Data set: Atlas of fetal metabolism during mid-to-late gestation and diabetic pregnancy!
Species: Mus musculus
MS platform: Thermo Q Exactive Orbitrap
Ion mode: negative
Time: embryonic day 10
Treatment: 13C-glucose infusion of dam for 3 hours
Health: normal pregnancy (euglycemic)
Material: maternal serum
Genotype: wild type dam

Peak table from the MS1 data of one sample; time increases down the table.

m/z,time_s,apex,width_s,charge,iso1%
308.134,308,2.5e4,24,-,-
230.102,308,2.4e4,18,-,-
165.039,308,2.1e4,53,-,-
425.107,311,3.5e5,15,1,18
387.116,311,2.1e5,12,1,20
380.987,311,1.9e5,12,-,-
478.167,311,1.3e5,12,-,-
344.073,311,9.4e4,12,-,-
203.114,311,8.6e4,27,-,-
203.157,311,8.3e4,27,-,-
203.071,311,7.2e4,21,-,-
313.070,311,6.0e4,12,-,-
222.068,311,5.9e4,21,-,-
204.079,311,5.8e4,18,-,-
441.081,311,5.4e4,18,-,-
203.073,311,5.1e4,15,-,-
379.990,311,4.4e4,12,-,-
227.085,311,3.3e4,15,-,-
224.075,311,3.3e4,21,-,-
193.034,311,3.3e4,24,-,-
142.990,311,2.8e4,18,-,-
126.903,314,3.5e5,21,-,-
80.973,314,2.3e5,12,-,-
259.129,314,2.1e5,34,1,17
347.016,314,1.8e5,21,1,11
389.084,314,1.5e5,15,-,-
130.049,314,1.4e5,31,-,-
221.065,314,1.1e5,25,-,-
136.039,314,9.0e4,28,-,-
516.159,314,7.1e4,12,-,-
132.101,314,6.6e4,27,-,-
365.133,314,6.2e4,28,-,-
336.078,314,5.7e4,21,-,-
459.173,314,4.3e4,18,-,-
125.989,314,4.1e4,28,-,-
102.037,314,3.3e4,253,-,-
366.137,314,2.7e4,21,-,-
162.054,314,1.9e4,25,-,-
141.090,314,1.6e4,78,-,-
199.009,317,3.6e5,21,1,7
403.012,317,1.4e5,18,-,-
389.047,317,1.1e5,37,-,-
96.976,317,9.8e4,250,-,-
182.954,317,9.1e4,43,-,-
157.060,317,7.7e4,31,-,-
125.005,317,7.1e4,25,-,-
125.026,317,5.8e4,28,-,-
124.985,317,4.7e4,18,-,-
184.985,317,4.6e4,43,-,-
184.951,317,3.7e4,161,-,-
536.123,317,3.6e4,15,-,-
167.033,317,2.9e4,27,-,-
371.153,317,2.9e4,27,-,-
203.046,317,2.9e4,25,-,-
154.049,317,2.3e4,27,-,-
199.028,320,5.2e5,34,-,-
199.045,320,4.7e5,31,-,-
399.167,320,3.1e5,34,1,13
398.864,320,1.8e5,31,-,-
547.060,320,1.5e5,24,1,17
182.990,320,1.3e5,78,-,-
183.027,320,1.2e5,46,-,-
293.113,320,9.5e4,27,-,-
102.018,320,7.3e4,31,-,-
398.878,320,6.7e4,34,-,-
716.204,320,6.5e4,18,-,-
326.949,320,6.3e4,15,-,-
112.959,320,6.2e4,283,-,-
137.034,320,5.3e4,28,-,-
184.987,320,4.5e4,107,-,-
533.065,320,3.7e4,12,-,-
85.003,320,2.8e4,62,-,-
659.062,320,2.8e4,31,-,-
121.049,320,2.5e4,24,-,-
127.038,320,2.5e4,65,-,-
155.045,320,2.5e4,46,-,-
112.039,320,2.1e4,97,-,-
75.007,323,4.7e5,31,-,-
399.293,323,2.4e5,24,1,13
203.029,323,1.8e5,21,-,-
637.080,323,1.4e5,21,1,19
459.047,323,1.4e5,21,1,25
425.077,323,1.2e5,24,-,-
78.957,323,1.2e5,18,-,-
99.771,323,1.2e5,24,-,-
187.059,323,1.1e5,37,-,-
244.963,323,7.5e4,325,-,-
810.211,323,7.4e4,21,-,-
200.008,323,5.7e4,28,-,-
323.019,323,4.7e4,21,-,-
166.021,323,4.0e4,123,-,-
185.026,323,3.9e4,116,-,-
828.139,323,3.5e4,15,-,-
79.965,323,2.6e4,15,-,-
129.998,323,2.4e4,71,-,-
164.953,323,2.4e4,120,-,-
116.905,323,2.3e4,37,-,-
406.070,326,4.1e5,24,-,-
477.057,326,4.0e5,24,1,14
607.110,326,3.7e5,21,1,20
599.124,326,3.4e5,18,1,18
399.108,326,3.1e5,28,-,-
610.167,326,2.9e5,28,1,24
199.024,326,2.7e5,31,1,11
821.151,326,2.5e5,21,1,23
225.033,326,2.3e5,37,-,-
399.000,326,2.2e5,34,-,-
199.073,326,1.9e5,37,-,-
199.021,326,1.7e5,24,-,-
199.054,326,1.5e5,24,-,-
843.133,326,1.2e5,21,-,-
829.137,326,1.2e5,21,1,24
199.015,326,1.2e5,34,-,-
437.036,326,1.1e5,40,-,-
422.066,326,1.1e5,37,1,28
199.013,326,9.9e4,21,-,-
606.114,326,9.1e4,21,-,-
182.971,326,9.0e4,228,-,-
399.186,326,5.6e4,18,-,-
277.014,326,5.5e4,40,-,-
399.131,326,5.5e4,21,-,-
224.036,326,5.2e4,37,-,-
163.081,326,5.1e4,25,-,-
628.095,326,4.9e4,28,-,-
485.043,326,4.7e4,24,-,-
184.894,326,3.8e4,47,-,-
497.057,326,3.7e4,28,-,-
510.148,326,3.1e4,18,-,-
124.954,326,3.0e4,24,-,-
172.997,326,2.8e4,31,-,-
412.119,326,2.7e4,28,-,-
602.195,326,2.7e4,18,-,-
279.251,326,2.6e4,47,-,-
122.023,326,1.8e4,59,-,-
199.064,329,5.1e5,24,1,12
398.993,329,3.3e5,24,-,-
242.077,329,3.0e5,25,1,14
146.080,329,1.7e5,24,-,-
399.161,329,1.4e5,28,-,-
122.974,329,9.1e4,53,-,-
832.194,329,8.3e4,28,-,-
371.090,329,8.1e4,31,-,-
184.932,329,4.8e4,84,-,-
633.173,329,4.8e4,107,-,-
837.123,329,4.7e4,18,-,-
298.961,329,4.4e4,34,-,-
190.070,329,4.1e4,25,-,-
131.023,329,3.6e4,18,-,-
94.969,329,3.5e4,161,-,-
424.081,329,3.4e4,21,-,-
255.016,329,3.3e4,15,-,-
618.153,329,3.0e4,24,-,-
615.097,329,2.9e4,15,-,-
254.570,329,2.7e4,21,-,-
859.105,329,2.6e4,15,-,-
151.014,329,2.3e4,37,-,-
363.104,332,3.7e5,31,1,16
503.054,332,3.2e5,34,1,17
317.016,332,2.2e5,21,1,12
629.092,332,1.6e5,31,1,18
394.072,332,1.0e5,18,-,-
115.002,332,8.2e4,41,-,-
99.007,332,6.4e4,15,-,-
411.127,332,6.3e4,46,-,-
199.081,332,4.9e4,18,-,-
397.083,332,4.7e4,28,-,-
163.003,332,3.6e4,24,-,-
190.947,332,3.5e4,28,-,-
206.065,332,3.5e4,21,-,-
400.056,332,3.5e4,12,-,-
137.026,332,3.3e4,184,-,-
197.080,332,3.1e4,43,-,-
399.030,332,2.6e4,15,-,-
370.094,332,2.3e4,15,-,-
383.045,335,2.6e5,15,1,21
194.028,335,1.9e5,28,1,24
643.088,335,1.4e5,37,1,19
182.899,335,1.0e5,47,-,-
197.038,335,1.0e5,28,-,-
502.057,335,8.7e4,31,-,-
236.992,335,7.0e4,46,-,-
116.036,335,5.9e4,22,-,-
116.065,335,5.0e4,9,-,-
191.048,335,5.0e4,25,-,-
398.052,335,4.9e4,18,-,-
191.009,335,4.6e4,25,-,-
581.031,335,4.4e4,37,-,-
93.016,335,3.9e4,268,-,-
96.007,335,3.8e4,259,-,-
163.083,335,3.8e4,25,-,-
510.043,335,3.8e4,31,-,-
865.114,335,3.2e4,25,-,-
200.001,335,2.7e4,81,-,-
94.955,335,2.4e4,47,-,-
219.076,335,2.3e4,25,-,-
128.979,335,1.7e4,31,-,-
100.039,335,1.7e4,57,-,-
303.010,338,3.9e5,43,-,-
171.065,338,3.4e5,34,1,10
199.076,338,1.5e5,22,-,-
429.048,338,8.0e4,40,-,-
297.013,338,6.4e4,43,-,-
511.039,338,6.2e4,34,-,-
385.086,338,4.6e4,25,-,-
127.075,338,4.1e4,43,-,-
134.034,338,4.1e4,28,-,-
854.176,338,3.8e4,12,-,-
369.059,338,3.8e4,19,-,-
152.985,338,2.8e4,19,-,-
428.051,338,2.7e4,12,-,-
257.038,338,2.4e4,19,-,-
422.141,338,2.3e4,47,-,-
249.148,338,2.3e4,67,-,-
109.004,338,2.0e4,15,-,-
83.012,338,1.6e4,22,-,-
410.123,341,4.6e5,46,-,-
173.055,341,1.6e5,34,1,20
353.039,341,1.5e5,16,-,-
182.936,341,1.4e5,71,-,-
443.044,341,1.4e5,31,-,-
128.070,341,1.3e5,25,-,-
265.008,341,1.3e5,43,-,-
302.014,341,1.0e5,43,-,-
116.057,341,1.0e5,22,-,-
632.147,341,8.0e4,37,-,-
373.099,341,7.1e4,19,-,-
116.074,341,6.1e4,22,-,-
182.992,341,5.3e4,44,-,-
190.990,341,5.0e4,28,-,-
437.167,341,4.5e4,19,-,-
465.086,341,4.2e4,16,-,-
451.091,341,4.1e4,13,-,-
116.073,341,3.7e4,22,-,-
253.034,341,3.0e4,19,-,-
390.078,341,3.0e4,12,-,-
413.044,341,2.9e4,16,-,-
114.956,341,2.8e4,107,-,-
191.054,341,2.3e4,22,-,-
129.002,341,2.2e4,25,-,-
589.016,341,1.8e4,12,-,-
261.148,341,1.6e4,57,-,-
294.992,344,3.3e5,29,-,-
380.987,344,2.0e5,19,-,-
183.028,344,1.3e5,63,-,-
433.121,344,1.2e5,19,1,23
420.126,344,1.0e5,25,1,26
215.054,344,1.0e5,29,-,-
293.996,344,9.1e4,25,-,-
351.069,344,8.9e4,19,-,-
379.099,344,7.8e4,19,-,-
116.084,344,7.6e4,22,-,-
388.079,344,7.5e4,22,-,-
261.011,344,7.4e4,22,-,-
187.096,344,7.4e4,34,-,-
375.021,344,6.4e4,19,-,-
233.076,344,4.8e4,22,-,-
379.990,344,4.8e4,22,-,-
378.061,344,4.7e4,25,-,-
603.012,344,3.9e4,13,-,-
435.087,344,3.5e4,19,-,-
381.080,344,3.0e4,16,-,-
286.990,344,2.7e4,19,-,-
329.086,344,2.5e4,25,-,-
324.992,344,2.5e4,16,-,-
402.969,344,2.4e4,16,-,-
135.943,344,2.3e4,67,-,-
166.110,344,2.3e4,63,-,-
318.995,344,2.2e4,25,-,-
465.026,344,2.2e4,13,-,-
458.964,344,2.1e4,19,-,-
129.034,344,2.1e4,19,-,-
253.085,344,2.0e4,51,-,-
427.963,344,1.7e4,61,-,-
372.969,348,1.7e5,22,1,16
450.978,348,1.5e5,16,1,16
151.024,348,1.4e5,25,-,-
480.138,348,1.0e5,22,-,-
239.565,348,9.0e4,22,-,-
152.034,348,5.3e4,280,-,-
371.972,348,4.5e4,19,-,-
265.043,348,4.4e4,22,-,-
182.944,348,3.7e4,25,-,-
174.976,348,3.5e4,16,-,-
182.974,348,3.4e4,64,-,-
397.063,348,3.2e4,13,-,-
95.003,348,3.0e4,215,-,-
364.082,348,3.0e4,16,-,-
326.982,348,2.8e4,16,-,-
432.105,348,2.5e4,19,-,-
305.000,348,2.5e4,16,-,-
181.035,348,2.2e4,16,-,-
364.983,348,2.1e4,13,-,-
227.091,348,1.7e4,48,-,-
182.982,348,1.6e4,31,-,-
168.076,351,2.9e5,22,1,8
250.035,351,8.9e4,51,-,-
165.075,351,8.0e4,19,-,-
184.966,351,6.2e4,29,-,-
140.985,351,5.3e4,32,-,-
326.959,351,4.6e4,16,-,-
298.912,351,4.2e4,48,-,-
192.086,351,3.2e4,19,-,-
377.140,351,2.6e4,45,-,-
293.062,351,2.2e4,32,-,-
298.955,351,2.2e4,19,-,-
143.044,351,2.1e4,13,-,-
171.040,351,2.1e4,48,-,-
105.018,354,3.7e5,19,1,9
206.045,354,1.1e5,51,-,-
178.016,354,5.6e4,38,-,-
209.089,354,2.9e4,16,-,-
235.952,354,2.8e4,32,-,-
134.971,354,2.7e4,16,-,-
784.146,354,2.7e4,19,-,-
140.976,354,2.7e4,16,-,-
351.981,354,2.4e4,22,-,-
272.017,354,2.1e4,13,-,-
253.092,354,1.7e4,13,-,-
335.900,354,1.6e4,19,-,-
166.060,354,1.6e4,58,-,-
187.107,357,3.4e5,19,1,9
119.033,357,1.7e5,26,-,-
632.170,357,1.1e5,116,-,-
217.107,357,1.1e5,26,-,-
249.006,357,1.0e5,22,-,-
258.920,357,8.5e4,55,-,-
182.954,357,8.2e4,67,-,-
276.930,357,6.0e4,55,-,-
336.897,357,5.5e4,64,-,-
108.028,357,4.4e4,23,-,-
257.923,357,1.9e4,48,-,-
406.900,357,1.8e4,19,-,-
361.072,357,1.7e4,13,-,-
185.153,357,1.5e4,42,-,-
177.039,361,2.8e5,61,1,10
402.092,361,9.3e4,13,-,-
331.090,361,8.2e4,16,-,-
140.070,361,7.1e4,64,-,-
160.006,361,6.8e4,38,-,-
342.132,361,5.9e4,25,-,-
966.677,361,5.4e4,29,-,-
966.455,361,5.4e4,22,-,-
304.009,361,4.9e4,67,-,-
353.071,361,4.7e4,13,-,-
182.996,361,4.2e4,87,-,-
116.016,361,3.1e4,48,-,-
320.088,361,2.8e4,19,-,-
329.123,361,2.7e4,52,-,-
243.086,361,2.5e4,67,-,-
335.144,361,2.4e4,19,-,-
308.056,361,2.0e4,45,-,-
148.032,361,1.7e4,42,-,-
174.945,361,1.4e4,38,-,-
391.153,364,3.0e5,22,1,16
153.026,364,9.3e4,25,-,-
242.040,364,8.9e4,22,-,-
334.100,364,8.6e4,19,-,-
413.134,364,5.9e4,22,-,-
218.021,364,4.6e4,22,-,-
212.022,364,4.3e4,22,-,-
155.000,364,3.8e4,19,-,-
870.009,364,3.6e4,16,-,-
356.082,364,2.9e4,13,-,-
180.038,364,2.8e4,16,-,-
285.080,364,2.6e4,13,-,-
308.012,364,2.4e4,16,-,-
967.123,364,2.3e4,19,-,-
236.059,364,2.3e4,22,-,-
967.012,364,2.1e4,22,-,-
411.088,364,2.1e4,35,-,-
310.128,364,2.0e4,32,-,-
218.029,364,2.0e4,26,-,-
300.024,364,1.9e4,13,-,-
245.102,364,1.7e4,22,-,-
215.102,364,1.6e4,16,-,-
202.047,367,4.0e5,22,1,8
383.121,367,2.9e5,16,1,18
151.059,367,2.3e5,26,1,19
354.030,367,2.1e5,19,1,13
305.010,367,1.3e5,22,-,-
312.119,367,1.1e5,19,-,-
128.008,367,8.7e4,26,-,-
300.038,367,6.9e4,48,-,-
263.099,367,5.6e4,19,-,-
215.091,367,5.2e4,38,-,-
405.102,367,4.6e4,16,-,-
264.108,367,4.3e4,25,-,-
399.094,367,4.2e4,16,-,-
869.809,367,3.8e4,29,-,-
966.788,367,3.5e4,32,-,-
324.071,367,3.2e4,19,-,-
966.232,367,2.9e4,26,3,224
145.060,367,2.5e4,29,-,-
139.005,367,2.4e4,45,-,-
144.065,367,2.4e4,51,-,-
233.065,367,2.3e4,35,-,-
154.069,367,1.8e4,13,-,-
258.014,367,1.8e4,16,-,-
193.019,367,1.8e4,16,-,-
369.175,367,1.7e4,25,-,-
